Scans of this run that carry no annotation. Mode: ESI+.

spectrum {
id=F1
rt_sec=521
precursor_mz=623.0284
peak_mz | RelativeIntensity
623.031 | 822
621.453 | 163
558.013 | 259
541.012 | 162
540.005 | 1000
477.990 | 358
475.998 | 238
455.980 | 197
415.961 | 95
413.974 | 204
393.969 | 310
391.971 | 100
351.964 | 155
331.946 | 147
}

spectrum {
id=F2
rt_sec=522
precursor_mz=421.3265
peak_mz | RelativeIntensity
421.325 | 1000
419.346 | 172
419.279 | 65
321.145 | 251
262.084 | 39
221.046 | 63
192.152 | 39
183.057 | 40
146.983 | 121
146.953 | 42
137.082 | 39
}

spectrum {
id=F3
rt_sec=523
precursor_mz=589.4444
peak_mz | RelativeIntensity
589.441 | 1000
587.422 | 63
421.317 | 37
351.252 | 29
349.229 | 35
324.221 | 34
323.219 | 360
322.212 | 52
321.203 | 313
305.188 | 27
295.190 | 41
295.125 | 26
173.119 | 26
135.122 | 41
}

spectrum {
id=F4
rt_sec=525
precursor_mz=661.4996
peak_mz | RelativeIntensity
661.498 | 1000
659.477 | 354
659.325 | 45
658.473 | 61
658.437 | 46
365.230 | 75
365.184 | 35
363.215 | 38
352.254 | 100
351.247 | 516
349.234 | 61
334.240 | 49
333.239 | 269
209.115 | 45
}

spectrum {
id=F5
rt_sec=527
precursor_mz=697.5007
peak_mz | RelativeIntensity
695.469 | 191
661.492 | 99
660.496 | 271
659.485 | 508
459.352 | 47
387.231 | 81
386.240 | 197
385.236 | 1000
384.227 | 243
349.234 | 51
335.251 | 191
319.253 | 50
241.087 | 45
195.103 | 62
}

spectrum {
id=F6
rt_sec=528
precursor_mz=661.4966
peak_mz | RelativeIntensity
661.497 | 1000
659.479 | 484
658.471 | 90
367.206 | 47
365.228 | 105
365.199 | 58
352.256 | 61
351.245 | 413
349.229 | 73
335.202 | 43
334.244 | 77
333.237 | 282
331.230 | 49
209.114 | 99
}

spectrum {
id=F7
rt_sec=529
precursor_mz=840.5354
peak_mz | RelativeIntensity
840.544 | 855
838.523 | 176
587.301 | 75
586.303 | 163
585.308 | 350
584.296 | 1000
544.287 | 63
526.277 | 121
505.323 | 65
504.313 | 181
379.308 | 68
226.955 | 98
158.969 | 62
148.005 | 70
}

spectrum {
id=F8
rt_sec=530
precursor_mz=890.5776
peak_mz | RelativeIntensity
890.584 | 169
888.542 | 159
887.548 | 131
580.322 | 377
563.327 | 190
562.320 | 583
546.298 | 129
545.307 | 127
544.304 | 661
528.290 | 170
527.296 | 449
526.291 | 1000
351.249 | 186
148.006 | 674
}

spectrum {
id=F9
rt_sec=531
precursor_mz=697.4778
peak_mz | RelativeIntensity
695.475 | 251
695.437 | 258
662.509 | 158
661.492 | 276
660.503 | 256
659.480 | 617
387.244 | 117
386.234 | 148
385.236 | 1000
384.235 | 185
384.209 | 124
366.235 | 166
365.229 | 335
335.255 | 146
}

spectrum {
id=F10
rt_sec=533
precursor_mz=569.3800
peak_mz | RelativeIntensity
569.373 | 1000
567.409 | 91
566.423 | 54
305.186 | 48
277.139 | 44
275.146 | 55
226.952 | 92
192.153 | 43
169.001 | 49
158.951 | 51
135.088 | 43
112.089 | 39
108.093 | 48
107.969 | 48
}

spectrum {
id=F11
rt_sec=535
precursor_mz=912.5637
peak_mz | RelativeIntensity
912.570 | 1000
910.665 | 63
910.538 | 130
842.533 | 43
841.542 | 105
840.520 | 57
599.339 | 53
585.307 | 43
584.394 | 45
584.296 | 60
527.260 | 43
526.281 | 59
226.955 | 58
184.070 | 54
}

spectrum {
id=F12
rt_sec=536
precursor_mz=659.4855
peak_mz | RelativeIntensity
659.487 | 989
657.465 | 556
656.480 | 162
367.208 | 193
366.233 | 235
365.229 | 1000
363.219 | 108
351.249 | 128
349.235 | 96
347.219 | 85
333.232 | 154
265.142 | 94
221.119 | 81
209.117 | 115
}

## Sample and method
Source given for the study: animalia
Acquired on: maXis
Preparation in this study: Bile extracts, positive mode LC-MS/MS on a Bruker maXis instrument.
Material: bile
Method: positive mode LC-MS/MS, maXis
Data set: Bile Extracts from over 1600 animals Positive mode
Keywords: Bile Acids, Animals, Bile Salts
MassIVE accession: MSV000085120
